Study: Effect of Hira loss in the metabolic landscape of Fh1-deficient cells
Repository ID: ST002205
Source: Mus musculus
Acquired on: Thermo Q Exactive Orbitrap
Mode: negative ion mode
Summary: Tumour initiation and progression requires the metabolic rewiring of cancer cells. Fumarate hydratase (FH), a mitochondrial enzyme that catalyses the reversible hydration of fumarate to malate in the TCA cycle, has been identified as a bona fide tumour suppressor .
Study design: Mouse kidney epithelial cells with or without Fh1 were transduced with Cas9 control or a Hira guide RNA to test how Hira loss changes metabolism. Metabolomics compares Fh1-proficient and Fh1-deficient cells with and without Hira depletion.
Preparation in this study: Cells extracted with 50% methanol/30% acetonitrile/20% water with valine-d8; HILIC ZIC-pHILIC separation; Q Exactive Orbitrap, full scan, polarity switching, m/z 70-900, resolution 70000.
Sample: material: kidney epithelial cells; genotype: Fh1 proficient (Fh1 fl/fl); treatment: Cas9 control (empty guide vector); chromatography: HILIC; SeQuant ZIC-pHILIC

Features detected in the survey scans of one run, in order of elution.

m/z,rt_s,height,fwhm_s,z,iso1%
401.077,527,2.5e5,31,-,-
172.143,527,2.0e5,169,-,-
118.058,527,1.8e5,12,-,-
367.137,527,1.5e5,10,-,-
91.529,527,1.2e5,29,-,-
271.083,527,9.7e4,57,-,-
385.106,527,8.5e4,10,-,-
85.029,528,8.2e5,17,-,-
96.970,528,7.3e5,8,-,-
125.025,528,2.9e5,56,-,-
211.002,528,2.5e5,7,-,-
125.097,528,1.3e5,9,-,-
123.009,528,1.0e5,15,-,-
299.025,528,1.0e5,10,-,-
168.067,528,9.7e4,12,-,-
111.045,528,9.5e4,18,-,-
265.149,529,6.2e5,47,-,-
180.060,529,5.8e5,39,-,-
197.056,529,3.8e5,17,-,-
210.081,529,2.6e5,12,-,-
172.958,529,1.9e5,9,-,-
293.011,529,1.9e5,14,-,-
330.123,529,1.7e5,12,-,-
217.025,529,1.6e5,5,-,-
399.132,529,1.3e5,9,-,-
336.131,529,1.2e5,13,-,-
308.099,530,1.2e6,21,1,13
310.115,530,5.5e5,10,-,-
175.025,530,1.0e5,14,-,-
140.036,530,1.0e5,15,-,-
379.125,530,9.8e4,8,-,-
365.110,530,9.6e4,10,-,-
205.053,531,3.4e5,48,-,-
95.014,531,3.4e5,47,-,-
148.041,531,1.3e5,15,-,-
218.079,531,1.2e5,13,-,-
169.124,531,8.6e4,16,-,-
85.029,532,8.0e5,18,-,-
73.029,532,4.7e5,75,-,-
185.155,532,2.1e5,79,-,-
239.060,532,1.4e5,17,-,-
102.028,532,1.3e5,16,-,-
344.151,532,1.1e5,10,-,-
124.002,534,1.1e6,6,-,-
382.049,534,6.6e5,14,-,-
79.956,534,3.8e5,10,-,-
436.114,534,2.7e5,16,-,-
290.089,534,1.6e5,7,-,-
206.011,534,1.2e5,9,-,-
297.973,535,3.3e5,10,-,-
123.971,535,3.1e5,3,-,-
415.104,535,2.5e5,7,-,-
554.159,535,2.1e5,17,-,-
249.150,535,1.1e5,18,-,-
305.075,536,9.5e5,16,-,-
271.005,536,5.9e5,13,-,-
555.156,536,4.2e5,33,1,15
492.121,536,4.1e5,13,1,14
124.015,536,3.5e5,17,-,-
106.981,536,2.5e5,6,-,-
194.050,536,2.3e5,18,-,-
259.083,536,2.0e5,65,-,-
87.009,537,9.2e5,15,-,-
79.957,537,5.9e5,11,-,-
123.997,537,2.0e5,14,-,-
501.049,537,1.2e5,6,-,-
499.053,538,5.7e5,9,-,-
585.126,538,2.1e5,9,-,-
155.108,538,1.5e5,6,-,-
123.057,538,1.4e5,50,-,-
460.111,538,1.3e5,8,-,-
75.009,539,4.4e5,473,-,-
236.174,539,3.6e5,540,-,-
158.127,539,2.6e5,544,-,-
353.091,539,1.9e5,18,-,-
164.000,539,1.7e5,11,-,-
505.108,539,1.5e5,8,-,-
364.093,539,1.4e5,17,-,-
491.125,539,1.3e5,10,-,-
749.082,539,1.3e5,5,-,-
756.154,539,1.3e5,8,-,-
506.126,541,6.2e5,11,1,20
286.061,541,5.2e5,15,-,-
631.142,541,3.4e5,10,-,-
433.114,541,2.4e5,9,-,-
624.067,541,1.7e5,7,-,-
306.067,542,5.0e5,16,-,-
106.981,542,1.9e5,8,-,-
263.071,542,1.2e5,7,-,-
125.005,543,8.5e5,14,-,-
141.075,543,2.5e5,97,-,-
306.087,543,2.2e5,17,-,-
242.104,543,1.9e5,45,-,-
277.059,543,1.4e5,6,-,-
637.195,543,1.3e5,6,-,-
268.104,544,7.3e5,8,-,-
299.118,544,3.4e5,10,-,-
346.128,544,3.3e5,11,-,-
124.045,544,1.9e5,11,-,-
592.200,544,1.5e5,8,-,-
